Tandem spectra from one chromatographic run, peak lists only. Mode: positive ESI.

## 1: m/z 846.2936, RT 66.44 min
147.066;7
149.045;48
167.056;8
184.074;3
207.033;13
209.012;5
221.085;100
225.044;72
227.023;3
239.095;42
281.052;35
285.010;3
295.104;26
299.062;34
313.114;3
341.019;2
355.071;11
359.029;2
369.122;9

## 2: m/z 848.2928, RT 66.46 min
147.066;8
149.045;60
150.044;5
151.042;8
167.056;10
184.074;23
207.033;13
209.012;6
221.085;100
222.085;23
223.081;21
225.044;74
226.044;17
227.040;16
239.096;40
240.097;9
241.092;8
281.052;29
282.052;11
283.049;9
295.104;19
296.105;9
297.102;8
299.062;28
300.063;11
301.060;11
355.071;7
369.122;6

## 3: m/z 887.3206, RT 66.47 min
184.026;9
478.433;6
504.496;17
505.382;11
506.420;12
507.427;8
602.392;10
604.401;6
630.471;12
631.401;6
688.533;6
703.723;17
704.761;27
761.920;6
768.860;5
799.909;10
805.532;5
809.842;5
826.808;49
827.740;100
828.873;54
840.968;7
842.031;6
852.081;8
856.015;7
868.880;58
869.813;76
878.511;5

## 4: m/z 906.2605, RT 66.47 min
147.066;7
149.045;47
167.056;8
184.074;6
207.033;6
209.012;3
221.085;65
223.064;2
225.044;40
239.096;27
267.000;8
281.052;44
285.010;30
295.103;5
299.062;39
324.987;2
326.967;4
341.018;67
344.977;8
355.071;100
359.029;69
400.985;16
415.038;19
418.996;8
429.089;31
475.003;6
489.056;2

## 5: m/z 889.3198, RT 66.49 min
184.069;4
504.482;3
506.545;4
532.680;2
604.632;2
605.644;2
615.944;2
637.594;2
705.803;16
706.827;17
748.079;4
812.832;2
814.962;3
828.302;3
829.828;100
830.835;45
831.875;3
846.040;5
854.066;3
870.980;17
871.894;14

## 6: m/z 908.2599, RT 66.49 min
149.045;84
221.085;96
222.086;22
223.081;19
225.044;64
239.095;44
281.052;58
282.052;18
285.010;42
286.010;15
299.062;49
300.062;18
301.060;17
341.018;75
342.018;32
343.016;36
355.070;100
356.071;46
357.069;61
359.029;72
360.030;35
361.027;36
400.985;15
402.982;14
417.037;15
429.089;27
430.090;14
431.088;27

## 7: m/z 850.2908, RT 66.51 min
149.045;42
150.044;8
151.042;16
167.056;7
184.074;100
207.033;9
221.085;61
222.086;26
223.082;39
224.083;7
225.043;47
226.044;18
227.040;26
239.096;26
240.097;13
241.092;15
281.051;15
282.052;9
283.049;12
295.104;11
296.106;7
297.101;10
299.063;15
300.062;6
301.060;13
357.069;7
666.616;17
790.607;6

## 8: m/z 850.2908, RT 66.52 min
184.113;23
206.971;13
208.110;11
208.991;20
221.065;81
222.064;46
223.050;58
224.105;12
225.009;22
227.088;10
238.924;12
281.072;15
282.106;17
283.054;21
295.083;61
296.087;50
297.117;69
298.108;21
299.110;19
369.140;46
370.170;46
371.162;100
372.182;36
373.175;21
670.907;13
790.740;88
791.727;48
833.195;49

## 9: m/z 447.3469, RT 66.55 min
85.068;22
99.049;18
141.070;84
148.969;7
287.969;3
289.154;100
307.206;36
429.463;3
431.200;3

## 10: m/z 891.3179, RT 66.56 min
125.000;8
146.982;3
184.074;100
185.077;4
192.936;2
306.728;2
409.690;2
513.925;3
573.247;3
613.752;2

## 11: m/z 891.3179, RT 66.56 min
184.103;31
478.692;7
503.584;8
505.539;6
510.561;8
522.732;26
606.409;7
615.578;8
617.560;8
653.487;6
707.773;11
749.847;6
760.763;32
780.012;6
786.001;6
803.860;12
804.766;6
806.815;15
809.848;37
830.676;16
831.683;100
832.728;32
834.057;7
835.532;9
847.583;8
872.812;43
873.851;46
874.920;7

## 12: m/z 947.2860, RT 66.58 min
355.341;13
464.663;17
492.787;21
502.684;15
520.541;33
762.711;14
765.915;29
811.004;17
816.941;33
817.942;21
825.279;22
828.300;18
836.870;21
861.989;21
862.815;80
863.922;72
865.986;16
885.103;25
887.648;15
888.893;100
889.914;70
890.976;22
891.709;14
903.077;19
904.135;19
912.263;22
929.929;79
931.003;51

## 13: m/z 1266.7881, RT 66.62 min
295.329;29
393.388;30
499.675;20
600.759;33
641.673;32
652.986;19
790.576;22
809.740;28
838.110;24
843.377;24
926.750;21
931.585;28
1010.990;53
1022.430;27
1027.869;20
1112.042;20
1118.932;18
1150.943;24
1179.429;25
1180.771;24
1194.227;21
1206.563;48
1209.281;23
1234.195;27
1239.195;22
1240.911;19
1249.511;100
1250.314;82

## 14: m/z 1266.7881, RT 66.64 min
366.768;36
639.679;18
640.623;34
655.641;34
835.136;51
873.143;18
982.081;23
982.836;20
999.221;19
1080.379;18
1133.896;32
1148.040;17
1151.199;16
1165.158;18
1178.425;15
1181.824;18
1193.245;16
1205.479;33
1206.519;45
1207.161;39
1225.249;28
1232.887;26
1235.066;20
1244.390;16
1248.612;100
1249.471;46
1257.856;20
1258.822;37

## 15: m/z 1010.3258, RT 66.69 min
237.001;100
266.939;4
268.908;5
281.160;4
311.117;20
341.099;4
355.132;16
371.256;10
385.136;6
386.248;3
429.125;9
445.166;11
458.784;5
503.206;4
533.224;4
603.718;4
607.190;7
681.381;6
755.358;6
810.801;4
903.455;4
916.295;3
922.230;4
950.338;9
952.039;5
978.340;5
991.928;9
993.072;9

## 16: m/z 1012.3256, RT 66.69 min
98.879;2
163.060;2
168.046;2
207.068;2
223.064;9
225.042;3
237.080;100
238.080;22
239.076;15
241.034;2
566.570;2
838.671;2

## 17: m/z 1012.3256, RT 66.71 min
237.126;100
238.100;35
239.184;35
287.069;11
308.338;10
311.069;12
355.128;15
356.178;22
357.276;8
372.219;10
385.362;10
429.404;9
431.277;8
461.348;13
604.798;8
609.498;10
703.676;9
746.795;9
758.986;8
940.874;9
952.125;16
952.853;13
953.983;18
968.401;8
980.361;12
994.155;50
995.184;41
1007.063;10

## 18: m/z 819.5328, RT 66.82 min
183.990;8
185.035;2
319.397;2
322.036;15
333.341;2
445.491;64
463.496;100
634.688;6
678.805;2
759.691;5
760.743;12
801.047;6
802.355;18

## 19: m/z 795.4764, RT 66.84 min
184.048;67
185.175;2
340.077;14
403.459;43
421.469;100
522.713;3
611.892;3
612.757;9
614.852;7
616.792;3
633.011;3
653.677;4
654.782;25
734.872;4
735.713;97
736.694;73
737.706;3
738.865;3
739.763;11
768.126;2
776.943;10
777.915;22
778.674;13
787.555;3

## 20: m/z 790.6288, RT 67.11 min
184.063;100
185.012;13
186.075;3
605.692;26
649.785;5
666.788;9
731.716;2
772.906;4

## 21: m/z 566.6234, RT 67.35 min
125.082;3
139.107;3
153.092;3
267.319;3
282.328;3
300.296;3
548.009;4
549.552;100

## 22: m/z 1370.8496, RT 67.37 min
325.190;25
433.293;29
534.543;20
639.435;21
740.099;20
744.856;26
746.480;25
762.652;23
780.751;22
882.003;26
940.125;19
966.062;24
1016.698;24
1070.036;19
1100.116;26
1117.884;23
1119.693;27
1211.165;25
1223.213;28
1242.103;22
1257.946;19
1284.693;24
1309.625;35
1321.024;22
1326.113;42
1353.205;56
1354.169;100
1356.000;21

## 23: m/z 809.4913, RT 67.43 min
339.997;18
417.453;57
435.449;100
750.738;6
792.441;14

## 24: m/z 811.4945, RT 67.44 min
183.989;12
340.157;12
341.099;4
342.065;4
435.522;42
627.654;15
628.706;6
712.838;2
750.916;6
751.709;100
752.701;52
793.028;5
793.744;13
794.610;10

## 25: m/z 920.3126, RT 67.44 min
147.066;7
149.045;48
167.056;10
184.074;7
207.033;13
209.012;5
221.085;100
225.044;73
227.023;3
239.096;38
281.052;37
285.010;4
295.104;23
299.062;36
313.115;3
341.019;3
355.071;12
359.030;3
369.123;8

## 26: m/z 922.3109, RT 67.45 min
147.066;10
149.045;59
150.044;7
151.042;6
167.056;10
207.033;13
209.013;5
221.085;100
222.085;23
223.081;18
225.043;79
226.044;17
227.039;14
239.095;38
240.096;9
241.092;8
281.052;30
282.052;10
283.049;10
295.104;18
296.104;7
297.101;6
299.062;30
300.063;11
301.059;10
355.071;8
357.068;4
369.123;5

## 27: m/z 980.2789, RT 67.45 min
147.066;17
149.045;100
167.056;22
207.033;12
209.011;6
221.085;82
225.043;80
227.023;3
239.095;37
265.020;5
267.000;20
268.981;2
281.052;95
283.029;6
285.010;57
299.062;96
324.987;13
326.966;15
341.018;74
342.997;3
344.977;32
355.071;43
359.029;81
400.986;20
415.038;20
418.996;9
429.089;5
460.954;4

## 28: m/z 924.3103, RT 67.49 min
147.066;11
149.045;77
150.044;13
151.042;17
167.056;14
184.074;12
207.033;15
221.085;100
222.085;45
223.081;50
224.082;8
225.044;85
226.044;33
227.040;44
239.096;44
240.097;19
241.092;15
281.051;24
282.052;17
283.048;24
295.104;17
296.104;12
297.101;17
299.062;28
300.063;14
301.059;22
356.071;8
357.068;10

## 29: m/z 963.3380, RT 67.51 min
291.291;10
347.276;5
524.777;6
571.686;6
655.545;20
706.863;7
762.041;5
770.727;6
804.614;8
808.775;6
823.932;6
833.868;9
839.008;5
877.763;8
878.905;10
882.055;5
900.869;5
902.966;12
903.629;14
904.761;7
905.887;8
919.307;8
925.046;5
927.907;20
928.974;6
945.778;100
946.914;22
947.992;5

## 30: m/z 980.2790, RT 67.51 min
149.045;100
167.056;25
221.085;96
222.086;22
223.082;16
225.044;61
239.096;37
281.052;86
282.050;27
283.049;25
285.010;32
299.062;94
300.063;29
301.060;22
341.018;69
342.019;28
343.017;32
355.071;75
356.072;31
357.068;35
359.029;64
360.029;32
361.026;32
400.986;15
415.038;35
416.038;22
417.035;23
429.089;17

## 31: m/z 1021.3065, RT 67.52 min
90.970;5
95.954;5
184.074;43
235.803;6
236.038;6
237.019;6
306.307;5
329.104;5
329.958;10
330.961;35
390.035;25
449.893;5
459.137;6
479.222;5
496.546;97
497.549;93
524.577;100
525.581;90
595.085;5
621.839;5
753.201;5
838.884;5
955.342;5

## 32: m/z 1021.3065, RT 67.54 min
330.963;3
389.102;4
390.060;5
496.674;87
497.607;89
498.437;3
524.650;92
525.696;100
526.626;4
674.841;2
738.673;3
767.663;2
771.847;3
838.750;3
840.014;2
872.977;3
874.483;2
916.389;3
918.698;3
922.193;2
936.194;3
936.869;3
960.126;3
961.618;26
962.601;20
963.208;3
1003.007;18
1004.152;8

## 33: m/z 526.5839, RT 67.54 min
212.238;4
213.242;3
254.285;2
255.289;2
268.301;62
269.304;74
270.308;10
272.296;7
273.299;8
282.317;3
283.320;3
296.332;54
297.336;81
298.339;13
300.327;6
301.330;8
325.367;2
352.395;2
353.399;5
507.572;51
508.575;18
526.585;100

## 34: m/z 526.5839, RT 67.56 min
268.522;16
269.516;17
296.538;17
297.513;22
507.897;100

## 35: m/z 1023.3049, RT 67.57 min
283.271;18
331.864;13
496.971;14
497.767;57
498.769;35
499.730;14
502.519;13
504.446;22
524.753;41
525.756;36
526.873;77
527.909;26
742.003;17
766.009;21
767.813;15
851.958;14
863.729;13
879.728;31
884.785;13
949.440;14
961.464;21
963.125;57
963.880;100
964.830;50
966.183;24
976.938;31
1005.068;89
1006.115;94

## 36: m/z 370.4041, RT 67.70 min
106.146;24
133.090;20
147.100;53
148.077;48
149.133;21
161.134;48
162.137;30
176.132;52
179.233;22
189.207;42
190.226;29
204.219;38
217.238;22
230.258;37
233.285;38
234.264;37
243.247;57
244.243;79
258.323;76
259.296;25
260.285;100
274.306;53
289.086;20
300.347;45
309.289;22
310.223;46
311.249;42
314.269;30

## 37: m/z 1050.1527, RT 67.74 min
268.301;3
269.304;2
296.332;3
297.335;2
507.571;2
524.578;48
525.581;100
526.584;56
527.588;4

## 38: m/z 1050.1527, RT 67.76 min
524.719;58
525.639;100
526.596;43

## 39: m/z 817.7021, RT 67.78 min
184.043;100
185.020;24
186.016;6
676.863;3
758.691;3
799.123;3
799.916;21

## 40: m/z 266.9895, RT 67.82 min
57.066;3
85.085;2
120.991;4
127.084;4
139.148;2
143.057;6
153.160;4
167.130;3
169.126;18
193.202;4
196.233;2
207.248;10
208.229;3
209.087;10
211.194;14
213.195;3
221.178;12
223.180;2
231.225;5
237.201;2
249.307;100
250.296;8

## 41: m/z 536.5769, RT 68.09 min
281.076;22
282.142;5
298.368;7
299.134;7
478.386;9
503.185;40
504.200;15
518.730;75
519.366;100
520.223;29

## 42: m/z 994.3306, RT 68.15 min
147.066;8
149.045;56
150.044;4
167.056;11
184.074;8
207.033;15
208.033;3
209.012;6
221.085;100
222.085;25
225.044;82
226.044;19
227.024;3
239.095;40
240.096;10
267.000;2
281.052;36
282.052;12
285.010;4
295.104;15
296.105;6
299.062;37
300.063;13
355.070;9
356.069;5
359.028;3
369.122;5
370.126;2

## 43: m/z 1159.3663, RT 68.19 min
237.038;58
299.082;19
311.173;37
313.190;19
356.221;53
371.032;34
385.262;26
429.112;20
445.291;25
505.463;18
524.726;33
533.006;21
534.427;43
552.818;18
557.694;19
609.242;65
636.858;100
681.216;19
754.057;18
831.260;34
905.540;19
979.474;30
997.041;35
1017.096;20
1053.767;18
1065.465;20
1101.420;32
1142.337;37

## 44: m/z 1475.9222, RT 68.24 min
577.779;24
601.971;12
603.846;13
664.875;11
849.801;13
853.405;15
855.140;19
855.761;16
873.645;100
875.707;35
877.652;31
881.804;34
883.738;40
899.793;89
900.785;12
901.746;39
1191.186;25
1194.024;17
1220.305;15
1223.702;33
1272.000;11
1344.256;14
1372.715;13
1401.971;17
1414.650;38
1423.294;12
1428.492;15
1457.419;18

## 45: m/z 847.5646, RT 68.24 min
97.102;3
104.107;10
146.982;13
184.074;100
185.077;8
221.084;8
225.044;5
239.096;3
264.269;9
369.980;4
392.388;6
492.304;7
492.800;6
493.309;4
521.839;19
522.341;13
522.839;10
614.621;14
615.631;4
632.633;7
639.380;7
642.586;5
664.571;8
736.303;3
788.570;16
799.603;4
818.538;4
820.542;3

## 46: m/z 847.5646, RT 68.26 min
221.024;8
473.560;10
491.519;12
522.382;16
522.987;7
531.025;14
531.946;20
590.740;6
632.713;24
633.714;12
661.748;6
662.775;34
664.722;6
706.874;6
773.153;6
787.802;16
788.690;100
809.058;5
809.704;8
815.968;9
816.969;6
818.154;8
829.176;17
829.985;30
830.795;14
838.143;59
838.757;37
839.372;25

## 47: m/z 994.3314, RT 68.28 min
147.066;8
149.045;57
167.055;10
184.074;2
207.033;13
209.013;6
221.085;100
225.043;86
227.022;2
239.095;42
281.052;41
285.010;5
295.104;16
299.062;42
313.114;2
341.017;3
355.070;15
359.028;3
369.124;5

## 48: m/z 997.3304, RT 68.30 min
147.066;7
149.045;69
150.045;13
151.042;8
167.056;8
173.821;6
207.032;15
209.015;6
221.085;100
222.085;37
223.082;26
225.043;99
226.043;34
227.040;18
239.095;46
240.096;16
241.096;8
281.051;27
282.053;18
283.050;12
295.103;9
296.103;7
299.062;33
300.062;14
301.061;11
355.069;11
374.123;6
883.828;6

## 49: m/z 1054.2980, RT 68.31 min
147.065;10
149.045;100
167.056;23
207.033;12
221.085;81
222.085;22
225.043;74
226.044;16
239.096;37
266.999;17
281.052;74
282.053;24
285.010;65
286.010;23
299.062;83
300.063;31
326.966;12
341.018;42
342.020;21
344.977;29
345.978;15
355.071;41
356.070;18
359.029;47
360.029;21
400.985;18
401.984;8
415.039;11

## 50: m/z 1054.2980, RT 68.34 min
147.066;10
149.045;59
167.056;13
207.033;9
209.013;3
221.085;79
225.044;51
239.095;33
267.000;10
281.052;76
283.029;4
285.010;37
295.102;4
299.062;70
324.986;4
326.966;8
341.018;48
344.977;17
355.071;100
359.029;53
400.986;15
415.037;34
418.996;7
429.089;14
460.955;3
475.004;6
489.054;3

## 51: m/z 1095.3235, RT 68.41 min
484.574;17
490.400;58
491.515;25
492.544;33
504.587;12
512.703;21
533.116;27
603.690;12
605.229;13
605.979;13
608.710;20
685.835;14
738.906;13
772.033;13
909.832;11
966.295;11
983.878;12
989.269;11
1033.103;16
1034.215;23
1035.152;15
1036.245;29
1037.022;24
1038.038;14
1050.406;11
1059.166;12
1077.170;100
1078.217;63

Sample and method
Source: Homo sapiens
Acquired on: LTQ Orbitrap Velos
Study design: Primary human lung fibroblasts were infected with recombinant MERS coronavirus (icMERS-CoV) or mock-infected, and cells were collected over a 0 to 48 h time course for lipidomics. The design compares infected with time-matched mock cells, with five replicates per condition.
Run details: material: primary lung fibroblasts; method: lipidomics LC-MS/MS, positive mode, HSS T3, LTQ Orbitrap Velos; time: 12 h; treatment: mock infection (no virus)
Data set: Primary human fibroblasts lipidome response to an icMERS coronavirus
